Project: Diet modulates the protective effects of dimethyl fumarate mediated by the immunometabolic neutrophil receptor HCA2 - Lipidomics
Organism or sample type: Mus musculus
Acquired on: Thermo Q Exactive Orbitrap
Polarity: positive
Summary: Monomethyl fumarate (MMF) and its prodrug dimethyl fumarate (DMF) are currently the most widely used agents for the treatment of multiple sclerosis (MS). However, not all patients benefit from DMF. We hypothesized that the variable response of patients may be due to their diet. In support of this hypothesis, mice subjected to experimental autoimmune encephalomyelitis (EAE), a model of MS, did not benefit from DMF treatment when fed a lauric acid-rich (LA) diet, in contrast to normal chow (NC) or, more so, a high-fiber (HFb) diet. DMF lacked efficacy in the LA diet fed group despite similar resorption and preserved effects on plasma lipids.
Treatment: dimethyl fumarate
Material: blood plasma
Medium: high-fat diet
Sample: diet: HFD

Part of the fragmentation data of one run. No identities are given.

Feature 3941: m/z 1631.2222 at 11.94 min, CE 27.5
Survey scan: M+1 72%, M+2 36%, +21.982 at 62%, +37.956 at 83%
115.0114: 6, 119.0765: 6, 124.9998: 8, 133.9193: 9, 146.9830: 16, 184.0742: 100, 198.0909: 9, 231.7027: 8, 375.2249: 11, 438.8115: 12, 441.1331: 10, 651.5368: 15, 858.6042: 14

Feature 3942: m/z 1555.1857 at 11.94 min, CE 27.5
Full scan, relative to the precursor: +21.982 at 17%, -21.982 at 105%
122.8259: 24, 135.8257: 23, 146.9819: 100, 184.0736: 59, 259.6549: 32, 381.9324: 34, 616.0432: 42, 625.5215: 56, 651.5356: 62, 683.4974: 58, 741.3581: 48, 834.6111: 56, 1495.6558: 53

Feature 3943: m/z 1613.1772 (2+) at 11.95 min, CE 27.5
256.3298: 49, 563.0314: 77, 580.6523: 82, 834.6078: 89, 962.1909: 83, 1721.9966: 100, 2103.0332: 94

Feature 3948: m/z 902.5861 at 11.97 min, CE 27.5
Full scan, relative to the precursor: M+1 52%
71.0733: 2, 86.0967: 38, 91.9493: 4, 146.9823: 88, 184.8475: 2, 239.2881: 2, 384.2664: 2, 443.2550: 2, 491.2530: 3, 587.1500: 2, 629.5529: 19, 651.5344: 100, 775.5302: 42, 834.6019: 26

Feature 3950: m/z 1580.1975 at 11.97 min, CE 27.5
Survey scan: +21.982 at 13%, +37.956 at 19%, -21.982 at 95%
146.9815: 63, 151.9982: 13, 164.7704: 16, 184.0736: 54, 190.3348: 18, 235.0578: 15, 278.1505: 16, 351.6410: 19, 485.3466: 20, 563.5438: 42, 585.5240: 30, 647.2920: 22, 651.5352: 99, 709.5168: 100, 768.5905: 61, 775.5267: 42, 834.5998: 37, 1094.0015: 27, 1250.0039: 23, 1414.2108: 27

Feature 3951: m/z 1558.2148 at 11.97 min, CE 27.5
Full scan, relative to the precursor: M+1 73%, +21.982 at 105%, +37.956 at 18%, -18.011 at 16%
114.1008: 2, 125.0009: 3, 146.8360: 3, 146.9831: 4, 150.1588: 3, 159.1855: 3, 184.0739: 100, 211.3949: 4, 212.0201: 4, 588.5975: 5, 661.7928: 3, 779.4319: 6, 1252.2260: 4

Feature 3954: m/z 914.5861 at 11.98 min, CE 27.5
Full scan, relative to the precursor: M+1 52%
86.0968: 33, 91.9481: 10, 91.9534: 12, 146.9822: 34, 184.0741: 67, 186.9166: 4, 198.0962: 5, 290.2329: 6, 501.1567: 5, 641.5530: 6, 663.5350: 100, 787.5331: 25, 846.5919: 14

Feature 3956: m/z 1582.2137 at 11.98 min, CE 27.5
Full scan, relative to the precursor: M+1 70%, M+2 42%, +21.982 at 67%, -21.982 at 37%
110.3090: 3, 123.9468: 4, 146.9821: 12, 184.0739: 100, 198.0896: 7, 207.3299: 5, 233.1377: 4, 233.2313: 6, 287.5857: 6, 355.8116: 6, 495.0712: 6, 526.6973: 8, 629.5576: 7, 651.5432: 10, 709.5143: 13, 768.5946: 8, 834.5959: 8, 1181.3668: 8

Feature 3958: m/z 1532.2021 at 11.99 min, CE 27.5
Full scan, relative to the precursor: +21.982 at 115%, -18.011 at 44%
166.1149: 5, 174.5382: 5, 184.0739: 100, 186.0789: 6, 225.5577: 6, 322.4246: 7, 372.7762: 6, 384.9597: 5, 651.5250: 8, 823.9115: 7, 844.6532: 6, 873.3716: 6, 930.0145: 7, 942.8278: 6, 1130.5281: 6

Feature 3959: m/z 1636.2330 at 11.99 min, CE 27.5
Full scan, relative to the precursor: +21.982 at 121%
128.7802: 4, 137.9293: 5, 146.9816: 6, 152.5410: 5, 184.0739: 100, 185.0780: 6, 439.4771: 9, 676.5375: 7, 1008.5511: 8, 1584.0022: 10

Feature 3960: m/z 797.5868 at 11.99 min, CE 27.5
86.0966: 5, 91.9507: 3, 125.0007: 1, 146.9821: 5, 184.0739: 100, 185.0774: 8, 186.0781: 3, 592.5425: 1, 614.5220: 1

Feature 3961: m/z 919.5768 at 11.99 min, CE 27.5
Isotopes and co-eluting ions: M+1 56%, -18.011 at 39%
86.0968: 52, 91.9536: 66, 100.0272: 15, 146.9824: 85, 235.2891: 21, 369.1042: 16, 487.6912: 18, 651.5360: 100, 694.9255: 20, 775.5263: 20

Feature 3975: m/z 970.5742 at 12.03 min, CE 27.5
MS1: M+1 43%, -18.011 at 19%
86.0967: 37, 91.9476: 22, 91.9539: 64, 146.9825: 72, 408.4500: 11, 629.5504: 25, 651.5364: 100, 654.5714: 11, 675.5359: 12, 741.4169: 11, 775.5225: 43, 834.5967: 27

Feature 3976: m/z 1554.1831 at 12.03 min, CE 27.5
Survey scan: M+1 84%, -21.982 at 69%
119.7408: 24, 121.8743: 31, 129.4548: 26, 146.9823: 96, 176.2164: 31, 184.0740: 37, 203.1615: 31, 246.8043: 37, 376.4227: 46, 559.1257: 48, 625.5214: 65, 651.5389: 100, 705.6033: 47, 709.5273: 62

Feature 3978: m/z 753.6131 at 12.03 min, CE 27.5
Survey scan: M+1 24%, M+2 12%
86.0968: 4, 91.9499: 14, 145.8124: 3, 168.1617: 4, 184.0739: 100, 216.0259: 3, 439.8886: 3, 526.1375: 4, 560.8773: 4, 674.0883: 4

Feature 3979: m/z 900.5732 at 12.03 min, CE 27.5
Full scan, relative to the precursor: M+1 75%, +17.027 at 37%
86.0964: 23, 91.9487: 39, 91.9549: 23, 146.9822: 47, 303.2056: 12, 543.1261: 13, 612.8466: 14, 649.5216: 100, 712.9222: 15, 773.5055: 27, 826.5255: 14, 832.5851: 28

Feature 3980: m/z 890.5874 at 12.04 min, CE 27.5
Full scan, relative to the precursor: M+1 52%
86.0969: 25, 91.9505: 46, 146.9821: 100, 184.0743: 15, 260.8310: 14, 360.8311: 14, 364.2378: 13, 417.3344: 14, 617.5519: 20, 625.5180: 18, 639.5365: 57, 763.5210: 44, 822.5965: 28

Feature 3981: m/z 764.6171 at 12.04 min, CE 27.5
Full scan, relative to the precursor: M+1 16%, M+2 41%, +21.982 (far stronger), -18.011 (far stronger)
65.9324: 4, 91.9475: 10, 91.9536: 16, 184.0740: 100, 246.8603: 5, 276.3463: 4, 294.9790: 5, 352.0782: 4, 387.2834: 8, 397.4214: 5, 490.5011: 7

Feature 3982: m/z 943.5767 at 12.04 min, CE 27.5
83.9052: 22, 86.0966: 38, 91.9479: 27, 91.9529: 91, 99.8652: 26, 146.9826: 30, 167.0303: 27, 328.1833: 24, 675.5297: 100, 799.5212: 71

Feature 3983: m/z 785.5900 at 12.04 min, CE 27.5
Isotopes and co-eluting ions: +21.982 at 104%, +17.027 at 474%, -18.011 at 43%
86.0967: 8, 91.9487: 7, 130.9985: 2, 162.9566: 6, 184.0740: 100, 185.0776: 13, 186.9017: 2, 371.0409: 3

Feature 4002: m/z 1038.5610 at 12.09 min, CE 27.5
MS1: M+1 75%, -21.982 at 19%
86.0965: 23, 91.9499: 52, 146.9819: 59, 260.0733: 19, 335.3142: 20, 614.6979: 19, 651.5341: 100, 775.5229: 49, 786.2887: 21, 834.5966: 48, 932.0503: 23

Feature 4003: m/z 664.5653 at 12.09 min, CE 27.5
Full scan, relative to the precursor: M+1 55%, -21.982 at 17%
91.9501: 62, 113.9057: 10, 207.7560: 10, 246.7491: 10, 274.7421: 10, 348.7863: 10, 495.2611: 15, 496.2713: 42, 529.5858: 12, 552.3292: 15, 593.3491: 11, 614.4218: 12, 664.5677: 100

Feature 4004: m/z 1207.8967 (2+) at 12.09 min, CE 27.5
199.9074: 29, 253.8338: 34, 361.2785: 47, 438.9717: 46, 579.2402: 55, 651.5396: 100, 709.5206: 61, 768.5977: 88, 775.5237: 55, 846.5784: 52, 990.1518: 59, 1457.6167: 52

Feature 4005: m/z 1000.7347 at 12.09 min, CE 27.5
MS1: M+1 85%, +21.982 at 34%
91.9531: 34, 184.0739: 100, 223.0257: 8, 287.2701: 7, 365.0347: 7, 392.8038: 8, 444.1655: 7, 520.3776: 7, 564.1476: 8, 634.5971: 7

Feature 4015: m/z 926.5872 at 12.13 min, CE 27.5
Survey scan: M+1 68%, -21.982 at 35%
75.0590: 6, 78.0229: 3, 86.0967: 30, 91.9530: 16, 146.8871: 4, 146.9824: 34, 235.0161: 4, 316.1419: 4, 547.1102: 5, 653.5523: 8, 675.5338: 100, 799.5222: 38, 858.5930: 13

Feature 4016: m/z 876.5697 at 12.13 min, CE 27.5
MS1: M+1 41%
86.0967: 35, 91.9495: 18, 146.9822: 99, 171.0431: 6, 184.0745: 19, 603.5361: 26, 623.0148: 8, 625.5176: 100, 749.5126: 48, 808.5830: 33, 874.4725: 7

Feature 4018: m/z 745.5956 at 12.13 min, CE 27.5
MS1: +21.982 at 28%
79.9713: 2, 86.0967: 5, 91.9525: 9, 184.0740: 100, 185.0773: 11, 215.8118: 2, 337.0706: 2, 381.0657: 3

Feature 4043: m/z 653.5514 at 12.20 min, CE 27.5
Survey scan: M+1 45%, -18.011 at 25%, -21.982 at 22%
57.0703: 82, 67.0544: 43, 71.0858: 89, 79.0545: 50, 81.0701: 100, 83.0855: 29, 85.1015: 58, 91.0545: 59, 91.9496: 69, 93.0703: 55, 95.0858: 81, 97.1012: 31, 105.0706: 66, 109.1014: 45, 119.0857: 44, 133.1013: 41, 364.6902: 32, 414.8585: 33, 653.5477: 38

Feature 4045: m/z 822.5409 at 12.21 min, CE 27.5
86.0967: 6, 104.1075: 1, 125.0003: 1, 146.9823: 5, 167.9802: 2, 184.0740: 100, 617.5497: 1, 639.5345: 2, 822.5362: 5

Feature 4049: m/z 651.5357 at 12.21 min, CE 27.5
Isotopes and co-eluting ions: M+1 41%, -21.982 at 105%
56.9334: 28, 70.8860: 30, 81.0705: 100, 85.8881: 30, 91.0547: 36, 91.9483: 76, 91.9543: 66, 93.0708: 37, 95.0862: 89, 109.1016: 46, 145.1014: 36, 578.8591: 43, 651.5281: 51

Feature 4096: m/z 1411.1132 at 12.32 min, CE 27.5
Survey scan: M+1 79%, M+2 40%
141.1159: 25, 143.8169: 24, 146.9823: 48, 212.9001: 25, 328.3354: 24, 346.1188: 25, 372.2853: 24, 393.1018: 26, 558.6996: 25, 606.2259: 26, 709.5099: 100, 768.5805: 39, 830.5495: 30

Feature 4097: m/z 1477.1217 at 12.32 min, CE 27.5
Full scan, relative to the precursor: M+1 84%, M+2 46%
134.9862: 30, 146.9823: 80, 300.8958: 27, 400.4137: 27, 482.0739: 37, 651.5284: 100

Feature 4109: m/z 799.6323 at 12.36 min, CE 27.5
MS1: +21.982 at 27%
86.0968: 4, 91.9484: 2, 91.9543: 2, 104.1072: 1, 125.0007: 2, 184.0739: 100, 185.0774: 26, 186.0784: 21, 187.0828: 1, 248.7267: 1, 371.4312: 1

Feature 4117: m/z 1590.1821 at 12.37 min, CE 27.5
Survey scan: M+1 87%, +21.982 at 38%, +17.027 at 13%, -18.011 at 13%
114.0688: 2, 121.3431: 2, 124.9996: 4, 180.5730: 4, 184.0739: 100, 188.9913: 3, 258.1444: 4, 268.8048: 3, 279.7283: 4, 280.6480: 3, 382.5923: 3, 624.6028: 4, 1035.0020: 4, 1197.8162: 5

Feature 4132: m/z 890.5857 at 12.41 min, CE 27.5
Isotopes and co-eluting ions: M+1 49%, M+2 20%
71.0372: 5, 86.0967: 30, 91.9491: 17, 97.9724: 5, 127.1139: 5, 146.9823: 85, 184.0739: 94, 259.9964: 5, 617.5526: 29, 639.5334: 100, 763.5263: 36, 822.5911: 20

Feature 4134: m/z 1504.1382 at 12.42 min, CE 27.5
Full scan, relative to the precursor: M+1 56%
107.0531: 17, 126.0564: 24, 145.0689: 17, 146.9825: 58, 186.0773: 21, 204.0877: 72, 204.2579: 18, 264.2696: 26, 265.2729: 30, 302.4146: 17, 307.8853: 17, 326.8383: 18, 392.2955: 28, 426.8908: 18, 430.0985: 18, 609.4186: 22, 655.5586: 23, 656.5751: 20, 677.5524: 78, 678.5540: 78, 802.5369: 38, 1197.7964: 100

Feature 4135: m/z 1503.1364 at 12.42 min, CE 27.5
126.0556: 28, 138.0558: 26, 139.0585: 7, 144.0663: 16, 146.9822: 40, 168.0667: 7, 186.0769: 58, 187.0796: 13, 188.0809: 11, 204.0874: 100, 205.0907: 25, 252.2682: 7, 264.2693: 41, 265.2716: 34, 266.2767: 11, 290.0885: 16, 558.1227: 8, 631.6227: 12, 655.5670: 14, 677.5482: 66, 801.5342: 25, 860.6123: 14

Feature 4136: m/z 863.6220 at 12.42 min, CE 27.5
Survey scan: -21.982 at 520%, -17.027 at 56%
66.0367: 10, 86.0969: 39, 91.9483: 47, 91.9549: 41, 146.9823: 96, 147.9854: 11, 148.9866: 11, 165.9271: 10, 178.8801: 10, 184.0737: 100, 269.2820: 11, 364.3546: 10, 382.8469: 11, 387.8132: 10, 678.5600: 12, 679.5566: 21, 680.5606: 100, 804.5435: 17

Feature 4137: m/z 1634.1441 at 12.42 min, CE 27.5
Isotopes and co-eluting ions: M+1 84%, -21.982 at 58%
114.4557: 8, 117.8436: 8, 146.9821: 39, 184.0738: 100, 359.9148: 14, 677.5492: 92, 694.6009: 16, 796.5338: 19, 801.5543: 26

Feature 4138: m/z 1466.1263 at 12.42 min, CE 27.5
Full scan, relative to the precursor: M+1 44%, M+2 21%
146.9824: 59, 161.1900: 19, 186.0762: 28, 204.0881: 51, 264.2686: 100, 265.2735: 42, 520.7831: 21, 639.0651: 19, 639.5256: 35, 640.5327: 36, 1072.1390: 19, 1091.5844: 20, 1434.7356: 24

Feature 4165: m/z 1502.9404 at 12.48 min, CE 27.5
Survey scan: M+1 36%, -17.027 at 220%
126.0554: 25, 138.0554: 18, 144.0660: 20, 145.0692: 11, 146.9816: 11, 153.7175: 9, 186.0768: 45, 187.0797: 17, 204.0875: 100, 205.0905: 29, 264.2691: 53, 265.2727: 34, 266.2771: 11, 272.5320: 10, 461.2969: 9, 530.3885: 9, 631.6257: 10, 677.5474: 22, 786.2689: 9, 801.5427: 13, 850.0121: 9, 1495.6702: 9

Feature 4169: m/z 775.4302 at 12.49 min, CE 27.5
67.0546: 7, 91.9475: 10, 91.9537: 34, 95.9607: 5, 120.9665: 22, 145.9981: 7, 164.0089: 38, 184.0740: 100, 185.0780: 14, 186.0780: 6, 199.1795: 6, 342.3719: 6, 352.0620: 37, 464.2257: 10, 634.5218: 22, 732.4978: 17

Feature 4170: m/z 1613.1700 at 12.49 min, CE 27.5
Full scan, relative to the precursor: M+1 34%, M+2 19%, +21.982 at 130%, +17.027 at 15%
146.1486: 23, 146.9814: 48, 182.0566: 26, 184.0740: 46, 224.8559: 27, 224.8889: 34, 266.5907: 35, 292.1822: 30, 530.2774: 43, 560.6932: 40, 677.5498: 100, 678.5565: 98, 846.3859: 47, 860.6226: 57, 861.6198: 65

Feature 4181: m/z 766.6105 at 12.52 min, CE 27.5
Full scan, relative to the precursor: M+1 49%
86.0966: 5, 91.9483: 2, 91.9547: 2, 104.1073: 1, 184.0740: 100

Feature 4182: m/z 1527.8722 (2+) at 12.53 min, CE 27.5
220.5115: 6, 247.8335: 7, 296.5419: 7, 352.0620: 16, 830.6652: 9, 1047.2278: 11, 1197.8010: 61, 1198.8043: 100, 1509.8939: 13, 1527.8942: 45

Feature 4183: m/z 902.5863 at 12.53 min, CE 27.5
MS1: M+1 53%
86.0966: 27, 91.9525: 40, 94.0025: 9, 146.9821: 39, 184.0746: 9, 208.8312: 8, 209.7926: 9, 294.0062: 10, 442.3776: 9, 490.9401: 9, 651.5351: 100, 775.5192: 21, 834.6000: 18

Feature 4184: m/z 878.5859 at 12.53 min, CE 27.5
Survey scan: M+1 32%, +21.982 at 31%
84.0642: 15, 86.0967: 44, 91.9524: 78, 92.0279: 15, 128.8375: 18, 146.9826: 100, 400.2596: 18, 402.1056: 18, 563.4993: 18, 566.3190: 20, 605.5540: 26, 627.5331: 58, 661.8920: 19, 726.0374: 19, 751.5239: 25, 788.2446: 19, 796.5323: 22, 810.5975: 24

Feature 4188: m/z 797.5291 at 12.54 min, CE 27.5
60.0812: 1, 86.0967: 3, 91.9524: 1, 104.1075: 1, 125.0003: 2, 184.0741: 100, 185.0775: 12

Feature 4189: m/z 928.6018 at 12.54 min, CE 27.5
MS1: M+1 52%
86.0967: 35, 89.0602: 3, 91.9528: 21, 146.9823: 76, 266.9374: 2, 517.2714: 4, 655.5662: 15, 677.4321: 3, 677.5497: 100, 801.5441: 35, 860.6155: 25

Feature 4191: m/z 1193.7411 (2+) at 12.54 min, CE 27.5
263.9381: 25, 291.6646: 30, 352.0647: 34, 377.5537: 33, 677.5497: 92, 860.6071: 40, 1181.4092: 39, 1197.8126: 100, 1198.7959: 45, 1199.7999: 47, 1305.7882: 46, 1527.9082: 46, 1572.5803: 43, 1763.3931: 42

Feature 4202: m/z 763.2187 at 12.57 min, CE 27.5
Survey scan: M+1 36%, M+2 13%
73.0471: 1, 86.0967: 4, 91.0579: 2, 91.9510: 2, 167.0560: 2, 169.0531: 1, 184.0740: 100, 185.0775: 6, 239.0957: 1, 299.0627: 2, 300.0631: 2, 301.0605: 3, 302.0614: 2, 360.0284: 1, 361.0277: 2, 362.0274: 2, 363.0270: 1

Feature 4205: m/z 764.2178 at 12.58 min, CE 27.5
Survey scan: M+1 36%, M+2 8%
60.0811: 1, 86.0968: 3, 91.0578: 2, 91.9483: 2, 91.9542: 2, 125.0009: 1, 169.0528: 1, 184.0739: 100, 185.0776: 17, 186.0775: 2, 299.0630: 2, 301.0597: 3, 302.0626: 2, 303.0587: 1, 362.0285: 1, 363.0226: 1

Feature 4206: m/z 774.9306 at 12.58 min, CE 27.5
65.0504: 2, 86.0967: 5, 91.9500: 12, 118.9435: 2, 120.9665: 7, 145.1350: 3, 164.0094: 8, 184.0740: 100, 185.0772: 15, 186.0786: 5, 269.7585: 3, 352.0618: 5, 463.2188: 3, 569.2013: 3, 583.6213: 3, 633.5227: 5

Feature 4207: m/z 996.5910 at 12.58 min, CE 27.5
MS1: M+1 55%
85.9697: 17, 86.0966: 33, 91.9492: 63, 143.0885: 18, 146.9819: 89, 170.8990: 19, 182.8658: 20, 220.1956: 18, 406.2494: 20, 618.3156: 22, 677.5493: 100, 722.6313: 21, 775.3385: 21, 801.5350: 35, 860.6088: 29

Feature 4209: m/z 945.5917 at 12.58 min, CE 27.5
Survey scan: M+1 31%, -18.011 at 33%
86.0967: 36, 91.9512: 100, 146.9824: 94, 284.7639: 36, 506.4084: 36, 677.5466: 96

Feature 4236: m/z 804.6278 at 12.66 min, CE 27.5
65.9141: 3, 86.0968: 8, 91.9484: 5, 91.9542: 6, 95.0860: 3, 104.1074: 4, 146.9823: 10, 149.1123: 2, 184.0739: 100, 352.9053: 3, 361.2791: 2, 365.3712: 2, 374.1913: 3, 382.0971: 2, 621.4872: 10, 742.6664: 3

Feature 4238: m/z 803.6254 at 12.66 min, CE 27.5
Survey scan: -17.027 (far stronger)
60.0813: 4, 91.9525: 19, 104.9819: 4, 183.8400: 3, 184.0739: 100, 185.0774: 23, 186.0785: 20, 238.2689: 4, 267.8833: 4, 329.3252: 5, 493.5178: 5, 531.6841: 4, 554.5345: 5, 605.7864: 4

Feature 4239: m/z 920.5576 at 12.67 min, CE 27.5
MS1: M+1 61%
86.0967: 22, 91.9497: 56, 91.9550: 21, 146.9823: 100, 178.9463: 18, 289.0675: 18, 397.4645: 19, 405.2616: 19, 501.9864: 25, 601.5140: 38, 695.1800: 24, 725.5107: 41

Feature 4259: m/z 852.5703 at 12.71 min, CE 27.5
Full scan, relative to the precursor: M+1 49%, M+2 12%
86.0968: 32, 91.9505: 12, 146.9822: 100, 184.0736: 25, 250.0643: 3, 423.8653: 3, 514.4064: 2, 551.4014: 3, 579.5376: 33, 601.4296: 4, 601.5181: 56, 614.1886: 3, 670.5833: 2, 725.5117: 31, 784.5843: 27

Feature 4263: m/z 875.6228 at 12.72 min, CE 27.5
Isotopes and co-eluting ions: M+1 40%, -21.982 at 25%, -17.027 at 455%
86.0968: 40, 91.9524: 85, 112.1073: 16, 131.0039: 19, 176.2162: 18, 184.0746: 70, 624.5709: 100, 748.5569: 53, 765.7683: 21

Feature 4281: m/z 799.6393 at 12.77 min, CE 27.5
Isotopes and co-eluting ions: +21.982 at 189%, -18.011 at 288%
86.0967: 5, 91.9476: 2, 91.9538: 6, 104.1071: 2, 125.0005: 2, 155.1908: 1, 184.0740: 100, 185.0777: 14, 186.0787: 2, 295.9542: 1, 309.8210: 1, 561.7471: 1, 573.1801: 1, 678.6937: 1, 737.4694: 1

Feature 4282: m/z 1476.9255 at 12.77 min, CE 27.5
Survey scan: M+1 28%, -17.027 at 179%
126.0558: 20, 138.0551: 19, 144.0659: 17, 186.0761: 61, 187.0802: 24, 204.0870: 100, 205.0912: 33, 207.7569: 11, 228.2787: 11, 264.2693: 43, 265.2725: 27, 290.0906: 16, 601.8752: 11, 884.9673: 11

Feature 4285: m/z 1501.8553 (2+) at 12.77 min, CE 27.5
330.9184: 12, 352.0639: 12, 413.1761: 13, 415.2563: 13, 835.4160: 16, 952.0929: 17, 1000.0333: 15, 1042.3438: 15, 1171.7925: 68, 1172.7810: 100, 1452.4890: 17, 1483.8617: 24, 1501.8616: 61, 1817.9427: 16
